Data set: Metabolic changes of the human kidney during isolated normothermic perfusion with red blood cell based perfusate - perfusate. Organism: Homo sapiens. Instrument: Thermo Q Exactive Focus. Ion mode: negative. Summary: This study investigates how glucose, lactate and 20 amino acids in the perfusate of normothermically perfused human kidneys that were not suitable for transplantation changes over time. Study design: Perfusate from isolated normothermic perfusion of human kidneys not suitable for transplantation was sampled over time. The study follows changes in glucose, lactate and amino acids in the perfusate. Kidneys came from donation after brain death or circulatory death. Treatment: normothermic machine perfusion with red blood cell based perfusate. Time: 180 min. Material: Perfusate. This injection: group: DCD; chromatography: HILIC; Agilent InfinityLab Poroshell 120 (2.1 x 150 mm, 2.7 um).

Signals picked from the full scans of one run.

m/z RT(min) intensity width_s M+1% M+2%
200.020 1.06 4.9e4 4 - -
176.983 1.08 1.2e5 67 - -
197.020 1.11 3.1e4 6 - -
151.040 1.11 2.5e5 4 9 -
293.179 1.11 2.0e5 4 14 -
279.163 1.11 7.5e4 4 15 -
315.974 1.11 3.9e4 3 - -
222.077 1.11 3.1e4 4 - -
309.173 1.12 1.0e5 4 16 -
203.002 1.12 8.1e4 4 - -
136.863 1.13 7.1e4 37 - -
188.986 1.13 6.5e4 4 - -
353.200 1.13 5.4e4 4 - -
156.912 1.13 2.9e4 52 - -
245.894 1.14 1.8e5 56 - -
134.865 1.15 2.2e5 37 - -
223.097 1.15 6.6e4 4 - -
183.004 1.15 4.2e4 4 - -
96.986 1.17 6.9e4 2 - -
271.984 1.17 3.8e4 4 - -
153.019 1.17 3.5e4 4 - -
297.152 1.17 1.9e5 4 18 -
250.144 1.17 7.1e4 25 - -
182.009 1.17 6.5e4 4 - -
172.991 1.18 1.2e5 4 - -
214.047 1.19 3.9e4 45 - -
194.939 1.19 3.4e4 55 - -
315.136 1.19 3.3e4 4 - -
147.004 1.19 3.3e4 66 - -
172.025 1.20 3.1e4 4 - -
96.986 1.20 7.4e4 4 - -
289.075 1.20 7.2e4 3 - -
369.174 1.20 3.6e4 5 - -
291.200 1.20 2.8e4 7 - -
179.918 1.21 8.7e4 4 - -
159.869 1.21 4.2e4 7 - -
190.859 1.21 3.3e4 37 - -
178.880 1.22 9.9e4 3 - -
180.878 1.22 3.6e4 3 - -
181.917 1.22 3.5e4 4 - -
277.184 1.22 3.1e4 7 - -
192.077 1.23 4.8e4 69 - -
238.077 1.26 2.6e5 4 - -
91.022 1.26 1.0e5 2 - -
96.986 1.26 7.1e4 2 - -
239.085 1.27 4.7e4 4 - -
224.803 1.27 3.3e4 3 - -
152.939 1.27 3.3e4 55 - -
238.579 1.28 5.4e4 4 - -
161.986 1.28 5.1e4 3 - -
388.155 1.28 4.7e4 4 - -
367.212 1.30 2.1e5 5 - -
91.022 1.30 2.0e5 5 - -
376.073 1.30 3.9e4 5 - -
317.071 1.30 3.7e4 3 - -
180.078 1.31 5.6e4 73 - -
382.332 1.31 5.5e4 12 - -
270.098 1.32 4.0e4 3 - -
136.991 1.32 3.0e4 66 - -
225.032 1.32 2.8e4 5 - -
161.097 1.34 2.7e5 3 12 -
242.061 1.34 3.0e4 7 - -
259.936 1.34 2.9e4 60 - -
193.123 1.34 2.8e4 8 - -
390.294 1.34 3.4e4 4 - -
182.988 1.36 5.6e4 13 - -
165.979 1.36 3.0e4 6 - -
151.040 1.39 2.8e5 11 11 -
695.310 1.39 1.8e5 10 - -
91.022 1.39 1.2e5 3 - -
96.986 1.39 8.8e4 15 - -
279.164 1.39 3.8e4 10 - -
181.992 1.39 3.5e4 3 - -
188.010 1.39 1.3e5 11 - -
101.981 1.39 5.6e4 59 - -
445.199 1.39 3.2e4 4 - -
271.984 1.39 3.1e4 8 - -
424.378 1.39 2.9e4 10 - -
186.077 1.39 2.9e4 55 - -
188.986 1.40 6.3e4 12 - -
92.034 1.41 5.0e4 65 - -
277.184 1.41 2.9e4 5 - -
91.022 1.42 1.8e5 2 - -
257.939 1.42 9.4e4 62 - -
211.046 1.42 9.0e4 7 - -
332.267 1.42 5.8e4 6 - -
524.111 1.42 3.9e4 6 - -
238.579 1.42 2.8e4 4 - -
221.104 1.42 2.1e5 72 - -
226.061 1.42 1.7e5 7 14 -
191.071 1.42 6.6e4 6 - -
289.075 1.42 4.7e4 8 - -
189.861 1.42 4.5e4 17 - -
153.992 1.42 3.7e4 24 - -
388.155 1.42 3.6e4 6 - -
200.020 1.42 3.0e4 12 - -
203.002 1.43 7.5e4 14 - -
172.991 1.44 1.3e5 10 - -
357.068 1.44 7.1e4 8 - -
450.093 1.44 5.4e4 6 - -
330.251 1.44 5.1e4 5 - -
445.138 1.44 4.7e4 8 - -
181.916 1.44 3.2e4 10 - -
317.071 1.44 3.0e4 2 - -
163.061 1.44 2.9e4 3 - -
91.022 1.44 1.9e5 2 - -
242.176 1.44 1.8e5 14 18 -
146.025 1.44 9.5e4 73 - -
371.120 1.44 9.0e4 7 - -
696.313 1.44 8.4e4 10 - -
232.059 1.44 8.2e4 4 - -
452.072 1.44 6.0e4 3 - -
130.957 1.44 4.2e4 59 - -
156.012 1.44 4.1e4 66 - -
225.561 1.44 3.0e4 5 - -
223.082 1.44 2.8e4 13 - -
445.084 1.45 2.0e5 17 - -
189.003 1.45 7.5e4 10 - -
359.083 1.45 5.8e4 5 - -
141.011 1.45 1.7e5 10 - -
119.947 1.45 1.1e5 20 - -
394.332 1.45 6.3e4 12 - -
276.931 1.45 4.5e4 55 - -
390.294 1.45 3.7e4 4 - -
433.066 1.46 5.5e4 5 - -
137.072 1.47 8.3e4 73 - -
140.986 1.47 6.0e4 66 - -
161.986 1.47 5.5e4 5 - -
180.878 1.47 4.6e4 7 - -
376.073 1.47 4.4e4 6 - -
345.281 1.47 1.7e5 4 - -
178.880 1.47 1.1e5 9 - -
449.061 1.47 9.5e4 6 - -
119.061 1.47 8.7e4 73 - -
211.134 1.47 7.6e4 9 - -
270.088 1.47 5.7e4 18 - -
143.008 1.47 5.6e4 10 - -
388.096 1.47 5.3e4 5 - -
463.094 1.47 4.8e4 4 - -
437.363 1.47 4.3e4 2 - -
198.954 1.47 4.0e4 53 - -
331.263 1.48 2.1e5 7 - -
230.012 1.48 2.0e5 2 - -
212.002 1.48 1.9e5 4 - -
389.076 1.48 1.9e5 5 - -
246.075 1.48 1.7e5 2 - -
389.290 1.48 1.4e5 11 - -
177.128 1.48 1.2e5 16 - -
411.384 1.48 1.2e5 3 - -
285.064 1.48 1.1e5 4 - -
446.084 1.48 8.6e4 9 - -
397.368 1.48 7.4e4 2 - -
389.093 1.48 6.9e4 5 - -
194.090 1.48 6.9e4 7 - -
330.918 1.48 6.6e4 10 - -
131.061 1.48 6.1e4 5 - -
395.389 1.48 5.8e4 5 - -
361.235 1.48 5.6e4 2 - -
365.342 1.48 5.1e4 4 - -
345.031 1.48 4.7e4 2 - -
375.078 1.48 4.1e4 2 - -
359.047 1.48 2.6e5 5 23 -
343.265 1.48 1.9e5 4 - -
447.296 1.48 1.6e5 2 - -
100.933 1.48 1.4e5 6 - -
375.220 1.48 1.4e5 3 - -
125.061 1.48 1.3e5 4 - -
153.103 1.48 1.1e5 11 - -
305.175 1.48 9.9e4 3 - -
297.279 1.48 9.6e4 3 - -
381.173 1.48 9.5e4 2 - -
267.054 1.48 8.4e4 9 - -
417.321 1.48 7.8e4 12 - -
319.152 1.48 7.3e4 24 - -
213.124 1.48 6.0e4 8 - -
179.071 1.48 5.8e4 5 - -
233.046 1.48 5.7e4 5 - -
333.131 1.48 5.4e4 30 - -
367.358 1.48 5.1e4 6 - -
365.231 1.48 5.0e4 3 - -
161.097 1.49 2.3e5 6 - -
267.232 1.49 2.3e5 4 - -
329.269 1.49 2.1e5 4 - -
206.090 1.49 2.0e5 5 - -
387.097 1.49 1.9e5 6 - -
421.280 1.49 1.9e5 2 - -
537.488 1.49 1.8e5 2 - -
565.520 1.49 1.5e5 2 - -
363.251 1.49 1.5e5 5 - -
295.264 1.49 1.5e5 4 26 -
365.267 1.49 1.5e5 3 - -
301.217 1.49 1.4e5 4 - -
149.097 1.49 1.3e5 7 - -
169.050 1.49 1.3e5 9 - -
449.311 1.49 1.3e5 1 - -
539.505 1.49 1.3e5 2 - -
318.228 1.49 1.2e5 4 - -
563.504 1.49 1.2e5 3 - -
181.035 1.49 1.1e5 5 - -
216.880 1.49 1.1e5 40 - -
242.037 1.49 1.1e5 5 - -
341.175 1.49 1.1e5 4 - -
324.051 1.49 1.0e5 34 - -
433.012 1.49 9.4e4 3 - -
521.315 1.49 9.1e4 3 - -
226.065 1.49 8.9e4 7 - -
218.876 1.49 8.5e4 2 - -
454.051 1.49 8.5e4 2 - -
521.083 1.49 7.9e4 4 108 -
391.073 1.49 7.8e4 2 - -
235.120 1.49 6.5e4 71 - -
561.487 1.49 6.2e4 2 - -
528.069 1.49 6.0e4 2 - -
344.244 1.49 5.8e4 3 - -
325.238 1.49 5.4e4 4 - -
285.028 1.49 5.0e4 6 - -
317.054 1.49 2.4e5 3 - -
301.022 1.49 2.3e5 3 - -
301.005 1.49 2.3e5 3 - -
337.235 1.49 2.1e5 3 - -
226.006 1.49 2.0e5 3 - -
301.060 1.49 1.7e5 5 - -
138.019 1.49 1.7e5 7 - -
375.024 1.49 1.6e5 4 - -
511.473 1.49 1.5e5 2 - -
349.352 1.49 1.5e5 2 - -
380.032 1.49 1.5e5 3 - -
144.045 1.49 1.4e5 6 - -
233.154 1.49 1.4e5 26 - -
377.003 1.49 1.2e5 3 - -
358.992 1.49 1.1e5 3 - -
357.013 1.49 8.9e4 4 - -
197.030 1.49 8.3e4 4 - -
441.395 1.49 8.2e4 2 - -
339.159 1.49 7.9e4 3 - -
439.379 1.49 7.2e4 5 - -
542.317 1.49 6.5e4 1 - -
449.042 1.49 6.2e4 3 - -
507.030 1.49 6.0e4 4 - -
211.097 1.49 5.4e4 3 - -
339.253 1.49 4.9e4 3 - -
420.418 1.50 2.5e5 2 - -
536.626 1.50 2.1e5 2 - -
538.642 1.50 1.7e5 2 - -
302.984 1.50 1.6e5 2 - -
249.186 1.50 1.3e5 2 - -
243.036 1.50 1.3e5 4 - -
195.139 1.50 1.2e5 4 - -
493.389 1.50 1.2e5 2 - -
577.483 1.50 1.1e5 2 - -
308.060 1.50 9.8e4 13 - -
267.077 1.50 9.7e4 2 - -
370.060 1.50 9.4e4 13 - -
197.154 1.50 9.4e4 3 - -
187.097 1.50 9.2e4 2 - -
155.071 1.50 8.2e4 3 - -
316.999 1.50 6.4e4 3 - -
270.399 1.50 5.8e4 1 - -
539.431 1.50 2.8e5 2 31 -
269.212 1.50 2.6e5 2 - -
137.024 1.50 2.6e5 3 - -
445.332 1.50 2.6e5 2 - -
508.743 1.50 2.4e5 1 - -
244.137 1.50 2.2e5 2 - -
238.342 1.50 2.2e5 2 - -
447.347 1.50 2.1e5 2 - -
220.146 1.50 2.0e5 2 - -
249.113 1.50 1.9e5 2 - -
329.152 1.50 1.8e5 2 - -
248.080 1.50 1.7e5 2 - -
465.358 1.50 1.7e5 2 - -
183.139 1.50 1.6e5 2 - -
201.149 1.50 1.6e5 2 - -
169.123 1.50 1.5e5 3 - -
299.369 1.50 1.5e5 2 - -
378.191 1.50 1.5e5 2 - -
575.467 1.50 1.5e5 2 - -
495.405 1.50 1.4e5 2 - -
222.315 1.50 1.4e5 2 - -
288.074 1.50 1.3e5 11 - -
425.363 1.50 1.3e5 2 - -
213.149 1.50 1.3e5 2 - -
449.363 1.50 1.3e5 2 - -
519.405 1.50 1.2e5 2 - -
313.238 1.50 1.2e5 2 - -
463.342 1.50 1.2e5 2 - -
169.087 1.50 1.2e5 7 - -
517.390 1.50 1.1e5 1 - -
226.181 1.50 1.1e5 4 - -
258.152 1.50 1.0e5 2 - -
295.227 1.50 9.7e4 2 - -
250.343 1.50 9.6e4 1 - -
573.451 1.50 9.3e4 2 - -
335.367 1.50 9.3e4 2 - -
145.050 1.50 9.2e4 2 - -
511.400 1.50 9.1e4 2 - -
215.165 1.50 9.1e4 2 - -
205.123 1.50 8.4e4 1 - -
75.009 1.50 8.4e4 10 - -
591.462 1.50 8.3e4 2 - -
421.332 1.50 7.8e4 1 - -
491.374 1.50 7.7e4 2 - -
155.107 1.50 7.2e4 2 - -
567.463 1.50 7.1e4 1 - -
74.033 1.50 5.8e4 80 - -
391.285 1.50 5.3e4 1 - -
537.415 1.51 1.8e5 2 - -
150.056 1.51 1.5e5 31 - -
143.071 1.51 1.5e5 3 - -
311.222 1.51 1.5e5 2 - -
187.134 1.51 1.5e5 2 - -
167.107 1.51 1.2e5 2 - -
185.118 1.51 1.2e5 3 - -
389.136 1.51 9.3e4 2 - -
173.118 1.51 8.7e4 2 - -
217.144 1.51 8.0e4 2 - -
143.021 1.51 7.6e4 18 - -
437.326 1.51 7.2e4 2 - -
343.212 1.51 7.2e4 2 - -
113.926 1.51 7.0e4 9 - -
185.082 1.51 6.8e4 5 - -
160.914 1.51 6.4e4 15 - -
173.009 1.51 6.3e4 10 - -
117.056 1.51 4.9e4 19 - -
201.113 1.51 4.8e4 2 - -
249.151 1.51 4.6e4 2 - -
183.015 1.51 1.7e5 4 - -
173.072 1.51 7.5e4 23 - -
147.066 1.51 7.0e4 12 - -
221.082 1.51 6.0e4 2 - -
336.327 1.51 5.8e4 6 - -
118.004 1.51 4.6e4 30 - -
287.081 1.52 1.1e5 12 - -
96.976 1.52 8.7e4 5 - -
348.103 1.52 7.0e4 10 - -
148.906 1.52 5.6e4 10 - -
181.917 1.52 4.5e4 11 - -
211.058 1.52 4.4e4 9 - -
146.908 1.53 1.3e5 11 - -
242.872 1.53 5.3e4 7 - -
114.019 1.53 4.3e4 11 - -
99.006 1.53 1.7e5 15 - -
98.972 1.53 6.7e4 5 - -
147.946 1.54 6.4e4 12 - -
161.894 1.54 3.7e4 5 - -
123.902 1.55 2.7e5 18 - -
137.035 1.55 1.2e5 17 - -
214.047 1.55 5.7e4 7 - -
83.025 1.55 4.9e4 11 - -
117.019 1.55 4.6e4 17 - -
123.027 1.55 4.4e4 12 - -
95.980 1.55 4.4e4 9 - -
127.897 1.55 4.0e4 11 - -
172.098 1.55 3.7e4 9 - -
392.042 1.55 3.4e4 13 - -
368.081 1.55 1.5e5 16 - -
125.900 1.55 1.2e5 10 - -
121.039 1.55 1.0e5 25 - -
186.077 1.55 8.6e4 10 - -
304.078 1.55 5.8e4 9 - -
236.870 1.55 5.2e4 5 - -
169.025 1.55 4.7e4 8 - -
235.953 1.56 4.9e4 11 - -
149.944 1.56 3.3e4 10 - -
145.098 1.56 4.8e4 9 - -
224.803 1.57 6.1e4 14 - -
156.912 1.57 3.7e4 12 - -
284.919 1.57 3.0e4 10 - -
182.009 1.58 2.9e4 9 - -
123.988 1.58 6.2e4 18 - -
159.869 1.59 8.8e4 15 - -
232.979 1.59 4.4e4 17 - -
142.996 1.59 3.3e4 13 - -
130.087 1.60 1.0e5 35 - -
364.055 1.60 5.1e4 17 - -
179.918 1.60 9.6e4 14 - -
169.849 1.60 3.0e4 9 - -
332.083 1.61 9.8e4 22 - -
116.071 1.61 4.4e4 23 - -
349.098 1.61 3.6e4 11 - -
119.000 1.61 3.5e4 8 - -
167.983 1.61 3.3e4 13 - -
199.823 1.61 5.1e4 8 - -
103.040 1.62 1.6e5 19 - -
428.102 1.62 8.1e4 14 - -
156.998 1.62 7.1e4 5 - -
113.097 1.62 6.3e4 6 - -
164.056 1.62 4.9e4 17 - -
180.999 1.62 4.8e4 14 - -
311.222 1.62 2.8e4 6 - -
178.815 1.63 2.2e5 17 - -
242.176 1.63 7.3e4 9 - -
201.821 1.63 6.2e4 9 - -
127.001 1.63 2.4e5 20 - -
176.817 1.63 1.3e5 17 - -
180.813 1.63 1.0e5 16 - -
438.137 1.63 6.8e4 4 - -
127.040 1.63 6.6e4 17 - -
159.102 1.64 2.2e5 14 9 -
101.024 1.64 1.3e5 21 - -
